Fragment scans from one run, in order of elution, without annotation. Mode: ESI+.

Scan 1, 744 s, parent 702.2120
large (> 30 %):
371.099, 355.069, 445.122, 223.061, 429.088, 299.063
medium (5–30 %):
372.101, 285.008, 446.120, 225.040, 373.099, 281.052, 359.026, 297.084

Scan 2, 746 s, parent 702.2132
large (> 30 %):
371.102, 355.069, 223.064, 281.048, 445.120, 372.105, 285.013, 299.062, 225.042, 356.064, 359.025
medium (5–30 %):
439.204, 341.015, 135.000

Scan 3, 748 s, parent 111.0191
large (> 30 %):
88.005, 97.010, 78.999, 109.016
medium (5–30 %):
106.014, 98.010, 107.010, 100.010, 102.955, 101.086

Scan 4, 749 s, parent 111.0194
large (> 30 %):
106.013, 100.014, 89.000, 109.020, 97.008, 87.946, 88.005, 102.957

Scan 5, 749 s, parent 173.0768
large (> 30 %):
173.075
medium (5–30 %):
154.881, 156.101
small (≤ 5 %):
130.056

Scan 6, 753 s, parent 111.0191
large (> 30 %):
97.009, 88.004
medium (5–30 %):
100.013, 106.015, 78.998, 109.019, 89.002, 98.002, 79.998
small (≤ 5 %):
83.996, 111.020, 109.001, 102.124, 92.005

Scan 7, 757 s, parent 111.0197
large (> 30 %):
88.003, 109.014, 100.013, 89.004, 91.005
medium (5–30 %):
97.010

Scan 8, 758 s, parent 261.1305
large (> 30 %):
261.130
medium (5–30 %):
162.074, 116.974, 251.922, 125.122, 164.109, 204.124, 232.863, 192.959, 259.213, 184.885, 239.887, 242.213, 176.073

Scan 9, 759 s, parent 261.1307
large (> 30 %):
261.129
medium (5–30 %):
128.065, 165.090, 221.869, 127.974, 144.950, 131.083, 215.894, 230.877
small (≤ 5 %):
82.946

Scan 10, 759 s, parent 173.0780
large (> 30 %):
173.080
medium (5–30 %):
158.068, 149.957, 130.062, 146.070, 151.942, 90.974, 154.124

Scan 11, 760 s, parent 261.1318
large (> 30 %):
261.131
medium (5–30 %):
257.889, 210.881, 259.116, 102.090, 219.874, 111.091, 145.985, 238.886, 235.886, 243.886, 216.130
small (≤ 5 %):
161.099, 245.155

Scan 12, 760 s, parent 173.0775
large (> 30 %):
173.078
medium (5–30 %):
130.059, 131.061, 154.063, 104.991, 133.928
small (≤ 5 %):
169.948

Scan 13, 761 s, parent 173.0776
large (> 30 %):
173.079
medium (5–30 %):
87.043, 133.934, 133.973, 129.068, 154.922, 161.986

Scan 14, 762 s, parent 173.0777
large (> 30 %):
173.079
medium (5–30 %):
133.929, 151.936, 84.046

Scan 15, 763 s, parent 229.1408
large (> 30 %):
229.140
medium (5–30 %):
184.887, 118.971, 143.053, 149.067, 175.109, 188.974, 190.092, 205.985, 116.971, 186.975, 183.970, 122.103, 182.889

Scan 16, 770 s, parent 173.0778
large (> 30 %):
173.077
medium (5–30 %):
130.059, 133.928, 130.093, 131.063, 154.932, 169.948

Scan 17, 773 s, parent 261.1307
large (> 30 %):
261.130
medium (5–30 %):
90.977, 123.944, 106.064, 127.076
small (≤ 5 %):
191.902, 201.052, 80.947, 135.008, 231.148, 216.987

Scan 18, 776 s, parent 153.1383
large (> 30 %):
153.137
medium (5–30 %):
135.087, 110.068, 109.079
small (≤ 5 %):
111.064

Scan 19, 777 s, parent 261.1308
large (> 30 %):
261.128
medium (5–30 %):
135.006, 235.893, 220.860, 80.948, 193.939, 154.918, 129.065, 254.910, 175.106, 98.096, 215.023, 223.875, 243.884

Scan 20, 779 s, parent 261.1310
large (> 30 %):
261.130
medium (5–30 %):
115.961, 147.081, 176.118, 220.173, 194.999, 233.896, 237.890, 184.885, 80.945, 153.978

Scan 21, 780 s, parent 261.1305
large (> 30 %):
261.130
medium (5–30 %):
90.977, 228.893, 240.883, 220.861, 238.001, 82.946, 190.125, 80.946, 212.888, 243.882, 174.070, 134.977, 184.889

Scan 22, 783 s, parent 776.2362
large (> 30 %):
355.068, 371.103, 184.072, 299.058
medium (5–30 %):
297.082, 445.121, 776.238, 372.100, 356.079, 503.108, 267.002, 300.064, 774.602, 446.119

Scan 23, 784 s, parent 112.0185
large (> 30 %):
100.012, 88.004, 106.016, 97.009, 110.018
medium (5–30 %):
98.007, 109.016, 89.001, 79.002, 108.997, 112.019, 108.077, 92.003, 98.999

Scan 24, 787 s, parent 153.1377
large (> 30 %):
153.139
medium (5–30 %):
133.927

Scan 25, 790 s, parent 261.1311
large (> 30 %):
261.130
medium (5–30 %):
234.179, 149.063, 234.873, 192.873, 110.077, 210.884, 234.014, 215.890, 220.867, 238.879, 202.987

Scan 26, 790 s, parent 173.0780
large (> 30 %):
173.080
medium (5–30 %):
130.061, 131.080, 167.968, 88.075, 97.074, 169.950, 154.987, 133.930

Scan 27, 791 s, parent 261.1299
large (> 30 %):
261.131
medium (5–30 %):
210.893, 151.936, 134.071, 193.931, 237.889, 236.895, 202.099, 212.881, 244.884, 243.880, 202.872, 228.884, 115.961

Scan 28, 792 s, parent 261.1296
large (> 30 %):
261.129
medium (5–30 %):
220.867, 259.116, 203.090, 162.980, 238.002, 243.874, 135.965, 152.949, 233.103, 217.145
small (≤ 5 %):
133.972, 219.867, 111.046

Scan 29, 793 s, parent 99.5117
large (> 30 %):
97.008, 98.005, 88.005
medium (5–30 %):
89.001

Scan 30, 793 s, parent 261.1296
large (> 30 %):
261.132
medium (5–30 %):
238.894, 126.964, 222.976, 256.882, 244.079, 243.883, 189.090, 231.891, 228.888, 118.956, 215.885, 237.896, 259.092

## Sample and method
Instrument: maXis
Study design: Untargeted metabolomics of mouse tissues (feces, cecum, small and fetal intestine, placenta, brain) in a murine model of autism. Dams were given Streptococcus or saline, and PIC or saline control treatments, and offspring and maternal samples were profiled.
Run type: pooled QC
Dataset: CalTech murine model autism study
Keywords: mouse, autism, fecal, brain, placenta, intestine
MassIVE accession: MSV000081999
